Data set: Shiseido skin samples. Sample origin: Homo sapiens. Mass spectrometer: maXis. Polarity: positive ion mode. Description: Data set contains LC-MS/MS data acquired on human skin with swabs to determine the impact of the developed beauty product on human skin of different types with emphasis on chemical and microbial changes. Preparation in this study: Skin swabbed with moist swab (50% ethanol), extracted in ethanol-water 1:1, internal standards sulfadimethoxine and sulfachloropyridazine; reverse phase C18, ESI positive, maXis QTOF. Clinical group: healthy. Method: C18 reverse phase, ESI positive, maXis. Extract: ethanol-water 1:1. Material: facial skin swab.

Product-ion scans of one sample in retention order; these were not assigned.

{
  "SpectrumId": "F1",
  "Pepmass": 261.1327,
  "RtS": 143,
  "ions": {"120.0821": 6, "141.0854": 5, "198.0930": 5, "217.0561": 5, "219.0617": 9, "243.0445": 11, "251.0767": 3, "261.1304": 100}
}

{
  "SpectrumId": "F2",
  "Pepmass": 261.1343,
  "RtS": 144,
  "ions": {"167.0677": 5, "187.0288": 8, "196.9454": 7, "209.0791": 2, "217.1301": 6, "219.0043": 8, "220.1318": 7, "225.0152": 9, "242.9812": 6, "243.1298": 4, "261.1307": 100}
}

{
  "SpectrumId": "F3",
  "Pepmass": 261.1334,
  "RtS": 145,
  "ions": {"193.0905": 9, "206.0734": 10, "217.0769": 4, "261.1332": 100}
}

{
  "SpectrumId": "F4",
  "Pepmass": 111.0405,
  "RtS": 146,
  "ions": {"87.0047": 66, "88.0259": 33, "90.5360": 23, "97.0298": 43, "98.5137": 20, "99.5305": 100, "107.5162": 17}
}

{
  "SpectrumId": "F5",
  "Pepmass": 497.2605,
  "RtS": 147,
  "ions": {"130.1600": 17, "189.0446": 5, "205.0942": 7, "233.0712": 11, "251.0787": 10, "277.0964": 10, "315.1226": 6, "366.1557": 5, "371.2284": 21, "409.1756": 100, "410.1827": 15, "448.8378": 6, "464.8391": 6, "479.1103": 5}
}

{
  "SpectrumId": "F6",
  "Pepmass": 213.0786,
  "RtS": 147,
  "ions": {"133.1034": 13, "138.0360": 16, "139.0337": 18, "147.0403": 15, "160.0427": 16, "160.9861": 12, "169.0508": 25, "178.9961": 15, "182.0618": 14, "191.0610": 15, "192.0672": 16, "203.0008": 15, "204.0683": 12, "213.0790": 100}
}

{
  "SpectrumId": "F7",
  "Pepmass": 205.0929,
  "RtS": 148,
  "ions": {"139.0517": 2, "161.0652": 15, "163.0289": 1, "183.0779": 26, "189.0426": 4, "205.0914": 100}
}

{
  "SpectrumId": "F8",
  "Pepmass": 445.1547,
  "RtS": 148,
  "ions": {"189.0435": 11, "233.0701": 13, "251.0783": 16, "277.0983": 10, "321.1208": 9, "365.1526": 6, "371.2260": 7, "409.1754": 100, "410.1752": 18, "445.1523": 9}
}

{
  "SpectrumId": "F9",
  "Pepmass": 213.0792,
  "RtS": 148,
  "ions": {"119.0648": 15, "133.0911": 10, "137.0353": 13, "138.0326": 96, "139.0314": 18, "147.0371": 57, "160.9983": 14, "175.9778": 18, "179.0022": 22, "181.0564": 6, "191.0584": 31, "203.0019": 13, "205.0252": 20, "213.0768": 100}
}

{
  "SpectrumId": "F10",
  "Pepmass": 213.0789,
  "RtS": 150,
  "ions": {"94.0655": 35, "110.0694": 37, "138.0333": 37, "154.1734": 10, "159.0509": 59, "161.0995": 26, "194.9452": 35, "195.0874": 100, "195.1276": 26, "195.1509": 17, "195.9420": 34, "213.0804": 70}
}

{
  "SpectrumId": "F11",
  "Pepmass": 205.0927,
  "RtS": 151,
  "ions": {"89.0394": 17, "158.9648": 14, "161.0663": 11, "163.0021": 13, "168.0755": 15, "181.0123": 18, "183.0738": 51, "205.0888": 100}
}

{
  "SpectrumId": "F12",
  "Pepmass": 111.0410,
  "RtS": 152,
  "ions": {"88.0208": 100, "90.9937": 28, "99.0137": 58, "100.0295": 16}
}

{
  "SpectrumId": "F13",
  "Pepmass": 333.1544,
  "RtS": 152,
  "ions": {"121.0865": 9, "149.0650": 9, "224.1643": 9, "229.1223": 10, "232.0610": 12, "246.1373": 7, "275.1420": 27, "297.1800": 12, "310.9101": 16, "312.9373": 7, "319.1205": 6, "331.2021": 6, "331.3131": 6, "333.1537": 100}
}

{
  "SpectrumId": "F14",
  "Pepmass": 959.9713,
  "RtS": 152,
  "ions": {"237.1676": 9, "442.4843": 11, "459.2471": 12, "495.9882": 9, "542.2093": 8, "545.9714": 12, "580.4526": 11, "659.1382": 8, "659.2300": 9, "724.7319": 15, "728.5051": 12, "769.8821": 10, "799.1783": 7, "959.9630": 100}
}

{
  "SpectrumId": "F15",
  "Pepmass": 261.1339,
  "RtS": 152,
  "ions": {"157.0223": 9, "170.1171": 6, "183.1719": 7, "207.0534": 6, "223.9787": 7, "232.0835": 13, "237.0626": 9, "243.0905": 2, "261.1303": 100}
}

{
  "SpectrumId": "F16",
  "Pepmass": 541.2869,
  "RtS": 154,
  "ions": {"207.0532": 8, "271.0222": 8, "303.1874": 9, "322.9791": 8, "348.9865": 9, "360.8698": 7, "394.8515": 10, "403.3100": 10, "496.8303": 10, "499.1420": 10, "507.4913": 16, "536.7255": 8, "539.2878": 8, "541.2838": 100}
}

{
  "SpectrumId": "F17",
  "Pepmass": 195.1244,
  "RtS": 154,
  "ions": {"116.0532": 28, "135.0110": 27, "140.9610": 17, "159.9660": 22, "174.9851": 22, "176.9811": 100, "177.0186": 28, "178.9764": 28, "195.1225": 63}
}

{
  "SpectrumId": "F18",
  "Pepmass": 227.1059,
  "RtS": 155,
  "ions": {"139.0525": 1, "161.0647": 7, "174.0741": 1, "183.0783": 9, "189.0446": 3, "196.0839": 1, "205.0918": 22, "207.0539": 5, "227.1047": 100}
}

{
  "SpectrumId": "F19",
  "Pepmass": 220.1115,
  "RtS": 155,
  "ions": {"81.9898": 5, "89.0606": 100, "122.0584": 33, "137.0382": 21, "141.0696": 28, "165.0421": 26, "173.0813": 33, "176.0850": 58, "182.9779": 15, "193.0628": 57, "197.1034": 51, "198.0929": 19, "209.0230": 25, "217.0885": 38}
}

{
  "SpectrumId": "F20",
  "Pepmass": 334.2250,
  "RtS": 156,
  "ions": {"215.1284": 85, "216.1319": 12, "334.2236": 100}
}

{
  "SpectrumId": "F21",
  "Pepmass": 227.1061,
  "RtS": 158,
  "ions": {"152.0646": 31, "158.9621": 43, "167.0403": 38, "174.0729": 46, "181.0394": 34, "184.0785": 40, "190.0866": 46, "194.1173": 25, "205.0889": 100, "207.0537": 24, "208.0578": 27, "209.0311": 41, "209.9529": 32, "225.0570": 20}
}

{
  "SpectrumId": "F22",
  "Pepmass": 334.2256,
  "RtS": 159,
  "ions": {"108.0842": 5, "148.0593": 6, "191.9192": 4, "215.1288": 65, "216.1304": 13, "217.1412": 8, "239.2424": 5, "273.1184": 3, "295.1420": 6, "298.9221": 7, "302.9373": 5, "305.0806": 3, "332.2286": 4, "334.2209": 100}
}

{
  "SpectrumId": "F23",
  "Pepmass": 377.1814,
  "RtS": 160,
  "ions": {"101.0583": 2, "249.1227": 2, "268.0970": 2, "290.8927": 2, "299.8963": 2, "311.1906": 2, "319.1723": 16, "326.9589": 2, "341.8798": 3, "342.0527": 2, "347.0988": 2, "360.3832": 2, "369.9800": 3, "377.1785": 100}
}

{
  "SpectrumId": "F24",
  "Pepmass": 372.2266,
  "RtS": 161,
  "ions": {"120.9990": 16, "133.0900": 20, "147.0685": 22, "225.1385": 19, "227.0996": 16, "260.1071": 16, "297.1913": 38, "311.0652": 17, "313.2050": 16, "318.1167": 18, "320.0638": 19, "355.1972": 65, "356.2000": 30, "372.2263": 100}
}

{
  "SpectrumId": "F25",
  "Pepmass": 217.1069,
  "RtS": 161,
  "ions": {"125.0358": 8, "131.0041": 4, "188.0261": 8, "201.1056": 11, "206.9838": 9, "215.0845": 12, "217.1070": 100}
}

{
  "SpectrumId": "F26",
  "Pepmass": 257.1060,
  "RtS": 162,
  "ions": {"138.0364": 15, "147.0397": 32, "160.0452": 29, "182.0589": 19, "193.1350": 13, "202.1074": 18, "204.0803": 26, "205.0167": 33, "215.0326": 11, "235.0720": 13, "247.0209": 11, "248.0343": 14, "249.0443": 23, "257.1070": 100}
}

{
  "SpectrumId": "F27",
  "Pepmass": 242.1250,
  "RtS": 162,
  "ions": {"89.0584": 70, "121.0125": 83, "123.0226": 42, "131.0379": 53, "165.0490": 38, "173.0595": 43, "177.1152": 100, "180.9756": 40, "191.0754": 75, "193.0688": 38, "197.0756": 69, "209.0840": 52, "219.0824": 84, "223.9288": 46}
}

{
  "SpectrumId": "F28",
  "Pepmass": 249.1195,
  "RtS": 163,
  "ions": {"89.0604": 2, "139.0548": 1, "161.0648": 5, "163.0255": 1, "183.0791": 3, "189.0401": 4, "205.0927": 8, "206.0973": 2, "207.0545": 5, "218.0979": 3, "227.1055": 29, "233.0707": 7, "249.1177": 100}
}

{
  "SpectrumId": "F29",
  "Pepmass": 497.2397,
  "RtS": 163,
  "ions": {"111.1180": 2, "203.0764": 3, "228.9339": 2, "229.9308": 3, "268.0871": 4, "338.9821": 2, "353.8195": 2, "379.8238": 2, "399.8422": 3, "400.4710": 3, "428.8459": 2, "480.8611": 2, "495.2424": 14, "497.2361": 100}
}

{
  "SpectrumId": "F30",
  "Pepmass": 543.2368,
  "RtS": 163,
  "ions": {"189.0433": 6, "207.0512": 5, "233.0679": 6, "249.1176": 6, "251.0793": 8, "276.8557": 5, "277.0938": 11, "395.4788": 5, "409.1762": 8, "454.2137": 5, "477.0174": 6, "497.2271": 100, "498.2346": 21, "543.2313": 8}
}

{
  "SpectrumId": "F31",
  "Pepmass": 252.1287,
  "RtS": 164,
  "ions": {"89.0584": 14, "95.0642": 18, "100.9484": 12, "123.1234": 15, "193.0629": 13, "198.9309": 29, "199.0643": 15, "202.0638": 19, "210.0505": 19, "216.9408": 18, "223.0921": 11, "234.9525": 100, "235.0816": 12, "235.1572": 20}
}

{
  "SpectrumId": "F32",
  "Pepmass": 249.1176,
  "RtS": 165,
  "ions": {"157.0467": 23, "158.0985": 13, "174.0375": 20, "181.9192": 21, "195.0786": 16, "203.0702": 25, "205.0763": 7, "206.9765": 23, "216.9534": 24, "221.0559": 12, "229.0395": 22, "229.1029": 20, "238.0290": 24, "249.1149": 100}
}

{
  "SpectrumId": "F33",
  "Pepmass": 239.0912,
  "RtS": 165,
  "ions": {"133.0850": 8, "162.0676": 13, "239.0901": 100}
}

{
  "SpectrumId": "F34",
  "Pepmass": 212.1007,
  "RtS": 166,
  "ions": {"109.0477": 3, "134.9411": 3, "149.0595": 1, "157.9280": 2, "163.0295": 2, "168.0718": 3, "170.9665": 2, "175.9665": 2, "181.0362": 2, "188.0327": 2, "189.0424": 3, "192.9526": 4, "207.0566": 11, "212.0990": 100}
}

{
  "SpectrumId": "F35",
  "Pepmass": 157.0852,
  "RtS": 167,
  "ions": {"98.0576": 8, "115.9660": 1, "125.0478": 7, "146.9796": 5, "152.9538": 5, "157.0844": 100}
}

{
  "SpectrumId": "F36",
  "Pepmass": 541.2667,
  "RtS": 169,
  "ions": {"221.0839": 3, "229.9260": 5, "235.9004": 3, "359.8739": 3, "405.0123": 4, "416.3391": 3, "435.2147": 3, "446.8535": 3, "494.5228": 4, "498.9946": 3, "507.4963": 7, "526.2834": 4, "539.2689": 26, "541.2618": 100}
}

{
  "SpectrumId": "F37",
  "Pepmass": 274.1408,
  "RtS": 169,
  "ions": {"95.0911": 10, "134.0714": 12, "142.0678": 12, "173.0462": 10, "176.9182": 15, "193.0551": 9, "199.0861": 9, "215.1348": 10, "228.1391": 11, "232.9216": 10, "234.9487": 12, "257.9706": 13, "272.1366": 22, "274.1395": 100}
}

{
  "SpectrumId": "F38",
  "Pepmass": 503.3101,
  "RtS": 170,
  "ions": {"133.0854": 55, "221.1423": 61, "327.2013": 36, "352.8794": 38, "370.8846": 34, "373.4360": 36, "378.8112": 40, "380.8461": 41, "388.9735": 37, "424.8963": 45, "471.8407": 36, "501.2086": 50, "501.2587": 34, "503.3148": 100}
}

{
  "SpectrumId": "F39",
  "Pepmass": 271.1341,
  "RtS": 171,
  "ions": {"161.0591": 37, "204.9331": 30, "207.0610": 36, "224.1368": 27, "234.9498": 100, "236.9257": 29, "238.0611": 8, "247.0838": 60, "251.0818": 21, "252.2337": 30, "253.9123": 6}
}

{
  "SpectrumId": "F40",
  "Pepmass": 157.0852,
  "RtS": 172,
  "ions": {"84.9646": 10, "102.9725": 8, "138.9837": 3, "157.0840": 100}
}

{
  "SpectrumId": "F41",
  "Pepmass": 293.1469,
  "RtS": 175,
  "ions": {"188.1028": 11, "191.0017": 6, "207.0154": 5, "218.0976": 6, "220.0484": 5, "229.0712": 5, "235.0449": 9, "254.9079": 10, "263.0596": 9, "271.1268": 15, "275.8997": 8, "277.0922": 8, "291.1361": 6, "293.1425": 100}
}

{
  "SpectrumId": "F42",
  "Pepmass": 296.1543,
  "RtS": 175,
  "ions": {"123.1165": 61, "143.0939": 64, "147.0204": 50, "175.0758": 81, "184.1332": 62, "203.1085": 54, "207.0523": 100, "228.1278": 62, "232.9303": 50, "248.9461": 75, "250.1471": 48, "283.0844": 75, "288.0765": 59, "294.1526": 78}
}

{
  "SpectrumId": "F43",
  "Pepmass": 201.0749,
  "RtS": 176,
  "ions": {"179.0472": 13, "183.9805": 9, "184.0999": 13, "184.1701": 15, "184.9682": 6, "201.0742": 100}
}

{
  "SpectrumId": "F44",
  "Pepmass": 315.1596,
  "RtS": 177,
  "ions": {"89.0601": 5, "133.0831": 4, "188.1056": 4, "189.0463": 4, "196.0866": 5, "207.0535": 3, "233.0714": 5, "251.0858": 2, "271.1302": 4, "277.1011": 5, "293.1444": 12, "296.1813": 3, "307.1804": 3, "315.1574": 100}
}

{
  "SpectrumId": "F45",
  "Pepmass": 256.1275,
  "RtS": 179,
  "ions": {"107.0673": 2, "161.0672": 3, "183.9444": 3, "189.0394": 3, "199.1306": 4, "205.0916": 3, "219.0970": 3, "228.0533": 2, "233.0703": 9, "234.1145": 14, "239.1431": 3, "248.1380": 3, "251.0763": 4, "256.1245": 100}
}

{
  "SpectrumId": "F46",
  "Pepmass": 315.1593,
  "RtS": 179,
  "ions": {"118.0479": 32, "133.0854": 32, "137.0609": 23, "149.0630": 52, "166.0954": 45, "199.0913": 19, "216.1243": 29, "219.0957": 18, "224.1319": 18, "239.9894": 28, "253.9363": 26, "273.0037": 27, "305.1703": 26, "315.1580": 100}
}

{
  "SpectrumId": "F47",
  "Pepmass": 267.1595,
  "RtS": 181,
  "ions": {"148.9104": 22, "194.0527": 18, "202.1162": 15, "205.1245": 21, "214.1074": 24, "220.1444": 25, "230.1403": 20, "233.0333": 17, "239.1370": 14, "248.1470": 20, "249.1084": 27, "253.0509": 24, "254.0115": 14, "267.1609": 100}
}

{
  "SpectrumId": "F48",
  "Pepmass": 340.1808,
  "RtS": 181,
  "ions": {"89.0585": 4, "91.0644": 1, "133.0853": 2, "144.0782": 1, "178.1189": 1, "210.1186": 2, "229.9022": 1, "264.1413": 1, "295.2017": 1, "307.2171": 1, "329.6868": 2, "338.1731": 2, "338.6659": 1, "340.1791": 100}
}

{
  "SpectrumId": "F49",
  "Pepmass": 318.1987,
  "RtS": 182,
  "ions": {"89.0602": 84, "89.0852": 7, "102.0703": 8, "107.0704": 9, "133.0865": 100, "134.0903": 12, "155.0951": 10, "164.1031": 13, "177.1116": 69, "221.1383": 29, "239.1499": 16, "249.0856": 8, "283.1785": 26, "297.1000": 8}
}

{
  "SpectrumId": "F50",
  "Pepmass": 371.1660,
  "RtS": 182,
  "ions": {"189.0434": 17, "204.0544": 9, "204.9446": 7, "207.0545": 20, "233.0711": 21, "239.1287": 7, "249.8483": 7, "251.0794": 13, "252.0750": 8, "259.0734": 8, "348.1625": 100, "348.6633": 21, "362.1600": 8, "368.8787": 7}
}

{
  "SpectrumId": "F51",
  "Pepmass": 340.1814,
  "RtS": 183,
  "ions": {"132.0986": 23, "153.0961": 25, "193.0694": 22, "201.0158": 26, "254.0455": 22, "255.9472": 28, "267.1591": 22, "271.9216": 29, "292.9086": 26, "302.9400": 24, "303.9850": 25, "310.1287": 26, "324.1977": 20, "340.1805": 100}
}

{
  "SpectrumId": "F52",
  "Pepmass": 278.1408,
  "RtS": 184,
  "ions": {"87.0429": 5, "149.0269": 4, "158.1275": 4, "171.9484": 4, "175.1307": 5, "190.0871": 3, "201.0531": 3, "203.9118": 5, "233.0699": 5, "242.9397": 4, "251.0807": 7, "252.0869": 4, "256.1274": 20, "278.1383": 100}
}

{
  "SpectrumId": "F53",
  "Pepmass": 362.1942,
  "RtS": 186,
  "ions": {"89.0551": 2, "90.0652": 3, "133.0848": 11, "166.9290": 3, "193.0605": 3, "210.1174": 2, "217.1042": 2, "227.1107": 3, "310.2012": 3, "351.6927": 3, "359.6850": 6, "360.1803": 11, "360.6897": 3, "362.1914": 100}
}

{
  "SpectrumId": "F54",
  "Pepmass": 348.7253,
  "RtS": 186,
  "ions": {"89.0605": 100, "133.0901": 100, "135.0629": 32, "175.0928": 37, "177.1153": 49, "188.1055": 57, "211.0668": 31, "221.1341": 53, "239.1495": 45, "283.1802": 82, "303.1770": 34, "310.0887": 39, "319.1791": 32, "327.1999": 43}
}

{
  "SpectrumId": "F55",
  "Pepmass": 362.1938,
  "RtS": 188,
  "ions": {"89.0590": 31, "133.0849": 100, "155.1002": 32, "164.1064": 22, "177.1126": 51, "178.1165": 21, "224.1588": 25, "239.1543": 25, "252.1622": 20, "265.1615": 25, "283.1711": 36, "296.0847": 23, "325.1115": 21, "342.1834": 19}
}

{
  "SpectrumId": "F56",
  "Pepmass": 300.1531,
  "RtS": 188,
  "ions": {"103.0735": 2, "189.0417": 3, "191.1320": 2, "207.0538": 3, "221.0768": 2, "233.0683": 7, "247.0857": 3, "251.0810": 8, "256.1221": 2, "277.0949": 3, "278.1366": 7, "279.1383": 2, "291.1098": 1, "300.1519": 100}
}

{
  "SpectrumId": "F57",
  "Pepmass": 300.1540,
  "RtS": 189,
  "ions": {"103.0787": 3, "189.0455": 7, "205.0925": 3, "207.0565": 7, "212.0547": 3, "247.0813": 3, "251.0795": 6, "256.1367": 4, "262.1209": 3, "278.1341": 14, "279.1602": 3, "283.0598": 3, "283.1758": 3, "300.1517": 100}
}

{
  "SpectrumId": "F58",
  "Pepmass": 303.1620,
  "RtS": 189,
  "ions": {"204.0926": 16, "211.0242": 15, "239.8841": 19, "248.9386": 13, "257.0321": 11, "267.0397": 3, "301.1518": 25, "303.1618": 100}
}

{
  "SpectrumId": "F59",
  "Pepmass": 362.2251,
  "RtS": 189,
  "ions": {"89.0600": 95, "131.0674": 9, "133.0872": 100, "134.0910": 9, "146.0940": 9, "155.1006": 10, "175.0994": 8, "177.1135": 57, "178.1187": 10, "199.1273": 20, "221.1365": 8, "263.1489": 8, "283.1787": 15, "360.2483": 8}
}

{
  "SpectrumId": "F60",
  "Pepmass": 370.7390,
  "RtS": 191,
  "ions": {"89.0590": 75, "133.0850": 100, "151.1003": 24, "174.0202": 13, "177.1235": 24, "206.0838": 22, "221.1434": 20, "247.9362": 21, "269.0500": 20, "304.0679": 16, "311.2124": 15, "331.2122": 18, "351.1522": 16, "351.9115": 17}
}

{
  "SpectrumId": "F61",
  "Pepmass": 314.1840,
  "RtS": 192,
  "ions": {"89.0601": 59, "102.0673": 10, "103.0747": 100, "104.0786": 12, "133.0868": 66, "144.0772": 13, "147.1029": 21, "166.0875": 15, "173.1000": 24, "177.1147": 56, "199.1245": 10, "221.1434": 27, "283.1787": 15, "297.1911": 13}
}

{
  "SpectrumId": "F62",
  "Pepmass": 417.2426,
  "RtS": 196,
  "ions": {"89.0601": 58, "133.0865": 100, "134.0913": 8, "144.0774": 9, "166.0911": 20, "177.1124": 53, "188.1044": 15, "210.1160": 7, "221.1395": 14, "232.1315": 13, "254.1413": 6, "283.1757": 10, "406.7521": 8, "417.2390": 9}
}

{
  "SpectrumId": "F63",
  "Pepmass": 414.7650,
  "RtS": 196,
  "ions": {"89.0603": 55, "131.0725": 9, "133.0865": 100, "144.0760": 8, "166.0901": 10, "177.1131": 52, "188.1052": 10, "195.1222": 8, "221.1395": 26, "243.1500": 9, "265.1652": 9, "283.1754": 10, "327.2007": 15, "406.2524": 14}
}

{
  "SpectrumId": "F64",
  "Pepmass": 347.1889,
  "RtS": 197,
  "ions": {"103.0765": 3, "145.0882": 1, "181.0529": 1, "193.0497": 2, "262.2009": 2, "283.1865": 2, "289.0762": 2, "297.9005": 1, "303.0189": 1, "323.1728": 1, "337.2057": 2, "344.6736": 3, "345.1729": 3, "347.1865": 100}
}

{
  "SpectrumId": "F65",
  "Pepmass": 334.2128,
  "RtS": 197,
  "ions": {"89.0605": 80, "90.0646": 18, "103.0754": 100, "117.0886": 11, "133.0874": 87, "147.1013": 50, "177.1127": 99, "181.0500": 12, "184.1210": 11, "191.1255": 17, "214.9635": 12, "221.1409": 36, "283.1761": 13, "327.2041": 11}
}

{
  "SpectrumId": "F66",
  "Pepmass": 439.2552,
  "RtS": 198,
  "ions": {"89.0602": 80, "133.0865": 100, "134.0902": 11, "144.0776": 16, "166.0909": 20, "177.1131": 49, "188.1041": 39, "210.1166": 18, "221.1396": 15, "232.1299": 11, "239.1499": 8, "254.1420": 7, "283.1744": 18, "439.2515": 15}
}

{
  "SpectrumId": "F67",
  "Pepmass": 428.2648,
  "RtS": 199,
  "ions": {"87.0422": 5, "89.0598": 58, "102.0669": 5, "131.0699": 5, "133.0860": 100, "134.0895": 5, "155.0995": 13, "164.1052": 4, "177.1126": 64, "199.1239": 11, "221.1389": 26, "239.1505": 6, "265.1654": 4, "283.1761": 10}
}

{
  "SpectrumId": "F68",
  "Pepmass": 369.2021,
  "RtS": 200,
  "ions": {"89.0606": 5, "103.0769": 6, "133.0854": 4, "147.1043": 2, "166.0909": 2, "177.1199": 2, "195.1105": 2, "263.1030": 1, "358.2062": 3, "359.2151": 1, "366.6903": 5, "367.1954": 5, "367.6963": 2, "369.1993": 100}
}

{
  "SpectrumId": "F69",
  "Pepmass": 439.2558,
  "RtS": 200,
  "ions": {"89.0593": 95, "90.0620": 30, "133.0862": 93, "166.0968": 22, "177.1116": 100, "199.1232": 34, "200.1255": 20, "235.1297": 20, "283.1774": 35, "359.1816": 22, "378.1610": 24, "422.1871": 20, "437.2399": 23, "439.2511": 37}
}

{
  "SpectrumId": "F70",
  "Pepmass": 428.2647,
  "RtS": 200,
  "ions": {"89.0619": 83, "133.0843": 100, "177.1192": 46, "200.1254": 22, "208.1306": 26, "222.1322": 23, "240.1545": 23, "283.1768": 23, "311.1931": 36, "370.8374": 25, "385.3167": 23, "388.8987": 29, "393.0999": 28, "422.7238": 23}
}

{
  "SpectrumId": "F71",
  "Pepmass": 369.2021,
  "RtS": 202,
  "ions": {"103.0745": 41, "133.0855": 65, "134.1017": 24, "175.0819": 27, "177.1143": 45, "193.0841": 31, "196.1094": 30, "251.1279": 25, "278.8710": 26, "280.1939": 23, "283.1737": 29, "312.1161": 30, "367.2115": 78, "369.2003": 100}
}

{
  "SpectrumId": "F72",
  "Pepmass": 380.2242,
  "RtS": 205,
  "ions": {"89.0579": 42, "103.0757": 100, "121.0047": 18, "133.0849": 95, "133.1095": 18, "147.1006": 31, "177.1116": 58, "221.1424": 24, "242.8636": 20, "283.1732": 43, "328.3773": 18, "363.1516": 22, "369.8932": 17, "380.2207": 22}
}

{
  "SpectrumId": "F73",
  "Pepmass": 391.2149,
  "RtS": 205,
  "ions": {"103.0764": 36, "133.0849": 28, "147.1047": 12, "149.0402": 10, "177.1150": 17, "215.0613": 9, "228.1168": 10, "246.8621": 9, "301.9062": 10, "347.1926": 9, "388.7009": 12, "389.2091": 20, "389.2508": 19, "391.2144": 100}
}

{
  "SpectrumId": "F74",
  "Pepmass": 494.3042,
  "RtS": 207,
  "ions": {"87.0443": 4, "89.0601": 56, "133.0863": 100, "134.0900": 6, "155.1004": 12, "177.1126": 58, "178.1171": 6, "199.1249": 13, "221.1382": 28, "239.1494": 5, "243.1504": 6, "265.1671": 6, "327.2019": 8, "371.2266": 5}
}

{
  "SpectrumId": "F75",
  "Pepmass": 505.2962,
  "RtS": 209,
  "ions": {"89.0607": 67, "133.0873": 100, "177.1133": 51, "188.1072": 14, "199.0688": 15, "218.0981": 16, "221.1411": 23, "232.1318": 19, "245.8719": 17, "265.1684": 15, "283.1802": 16, "327.2119": 18, "350.1993": 16, "455.2202": 20}
}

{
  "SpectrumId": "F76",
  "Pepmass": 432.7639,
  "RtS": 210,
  "ions": {"89.0617": 74, "103.0774": 48, "133.0873": 92, "147.1053": 31, "177.1095": 100, "195.1165": 34, "233.0732": 66, "242.0973": 26, "261.1608": 27, "277.0957": 39, "283.1781": 34, "284.1813": 25, "393.2100": 27, "424.2457": 72}
}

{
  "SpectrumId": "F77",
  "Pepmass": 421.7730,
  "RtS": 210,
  "ions": {"89.0599": 100, "103.0755": 82, "133.0866": 64, "134.0899": 11, "147.1013": 66, "177.1114": 47, "178.1162": 23, "221.1390": 27, "233.0702": 14, "252.1734": 13, "327.2059": 22, "392.1917": 16, "407.1888": 24, "409.1988": 12}
}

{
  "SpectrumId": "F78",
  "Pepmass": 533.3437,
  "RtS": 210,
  "ions": {"89.0588": 60, "102.0669": 17, "131.0702": 33, "133.0863": 100, "161.1146": 15, "177.1138": 51, "178.1132": 15, "221.1384": 28, "498.4909": 15, "513.2679": 14, "524.8290": 23, "525.3258": 17, "527.3044": 47, "527.8070": 25}
}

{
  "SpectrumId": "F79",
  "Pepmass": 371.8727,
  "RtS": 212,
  "ions": {"89.0605": 100, "90.0644": 24, "133.0852": 78, "134.0878": 23, "175.0935": 26, "177.1140": 44, "188.1004": 38, "196.0848": 35, "218.1000": 47, "221.1379": 25, "277.0980": 25, "283.1786": 32, "321.1237": 25, "355.2357": 23}
}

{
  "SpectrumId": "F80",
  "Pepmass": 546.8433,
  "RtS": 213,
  "ions": {"89.0607": 42, "124.0809": 8, "133.0866": 100, "142.0649": 8, "177.1117": 29, "189.0442": 9, "232.1261": 10, "265.1505": 9, "287.1534": 10, "309.2095": 9, "378.1300": 8, "441.2159": 8, "447.2280": 7, "516.8529": 8}
}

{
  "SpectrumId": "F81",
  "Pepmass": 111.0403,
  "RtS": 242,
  "ions": {"87.0042": 23, "88.0223": 11, "90.5278": 20, "92.9421": 18, "98.5117": 100, "99.5322": 45, "107.5180": 14}
}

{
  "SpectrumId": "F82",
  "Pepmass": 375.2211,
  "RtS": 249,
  "ions": {"133.0844": 56, "147.1007": 80, "225.1071": 57, "231.1240": 77, "241.0739": 59, "271.1557": 59, "302.2031": 73, "303.0891": 32, "325.9145": 28, "334.8454": 62, "339.8811": 41, "345.8869": 67, "359.8921": 77, "373.2186": 100}
}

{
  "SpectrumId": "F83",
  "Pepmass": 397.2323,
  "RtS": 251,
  "ions": {"101.0601": 14, "103.0762": 37, "147.1039": 16, "159.1160": 16, "181.0506": 18, "199.0968": 13, "233.0688": 13, "246.1618": 17, "293.8776": 14, "310.1921": 14, "334.2660": 17, "372.0802": 15, "395.2821": 20, "397.2279": 100}
}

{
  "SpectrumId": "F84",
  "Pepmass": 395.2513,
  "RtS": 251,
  "ions": {"89.0598": 100, "117.0924": 75, "127.0785": 52, "133.0850": 71, "176.1301": 60, "203.1443": 48, "215.0533": 47, "226.1062": 43, "246.1449": 52, "307.1564": 44, "342.2350": 47, "365.8555": 57, "375.2036": 52, "393.2151": 94}
}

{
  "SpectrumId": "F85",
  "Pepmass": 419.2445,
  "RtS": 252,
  "ions": {"103.0774": 21, "117.0933": 30, "147.1053": 19, "177.1161": 15, "187.1242": 14, "206.0891": 14, "231.1313": 20, "293.1346": 14, "323.3819": 14, "350.8662": 15, "364.2618": 15, "398.8353": 14, "416.7632": 30, "419.2418": 100}
}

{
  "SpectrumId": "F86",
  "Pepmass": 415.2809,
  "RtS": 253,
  "ions": {"103.0782": 100, "112.0905": 62, "133.0841": 85, "177.1118": 79, "244.1661": 58, "248.0776": 56, "263.0937": 57, "316.8550": 53, "323.8563": 53, "360.3667": 75, "372.8731": 84, "388.8538": 56, "407.2221": 53, "415.2867": 70}
}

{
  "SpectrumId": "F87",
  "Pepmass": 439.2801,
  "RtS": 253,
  "ions": {"89.0569": 31, "103.0752": 76, "104.0845": 29, "117.0908": 100, "131.1086": 27, "147.0992": 59, "177.1173": 35, "209.1258": 26, "231.1426": 39, "239.1546": 30, "245.1402": 28, "331.9008": 27, "402.3866": 26, "421.3545": 25}
}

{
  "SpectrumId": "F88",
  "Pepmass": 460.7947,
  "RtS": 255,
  "ions": {"103.0750": 100, "117.0910": 55, "133.0868": 93, "145.0867": 33, "147.1006": 47, "161.1124": 36, "173.0966": 34, "177.1133": 42, "221.1400": 50, "264.1635": 28, "312.1822": 31, "458.3438": 31, "459.2627": 61, "460.7887": 53}
}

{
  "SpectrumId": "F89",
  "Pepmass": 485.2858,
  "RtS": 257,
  "ions": {"89.0589": 13, "103.0745": 28, "147.1030": 23, "164.1055": 8, "180.1086": 8, "202.1176": 11, "217.1272": 13, "468.2415": 7, "479.2931": 8, "482.2881": 8, "482.8056": 7, "483.2691": 8, "483.3051": 16, "485.2828": 100}
}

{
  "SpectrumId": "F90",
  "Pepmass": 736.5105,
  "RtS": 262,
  "ions": {"103.0754": 11, "117.0891": 4, "133.0841": 4, "147.1021": 9, "189.0576": 2, "201.1285": 2, "202.0608": 3, "221.1361": 3, "236.0497": 3, "292.7041": 2, "350.6567": 4, "378.2752": 2, "734.4435": 3, "736.5066": 100}
}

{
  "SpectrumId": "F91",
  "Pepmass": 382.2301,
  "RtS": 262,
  "ions": {"87.0826": 11, "103.0748": 27, "117.0909": 13, "123.1165": 10, "202.1211": 10, "258.0869": 8, "285.1719": 8, "314.8487": 8, "320.9962": 8, "326.2265": 10, "332.8726": 8, "348.0480": 9, "363.2112": 8, "382.2260": 100}
}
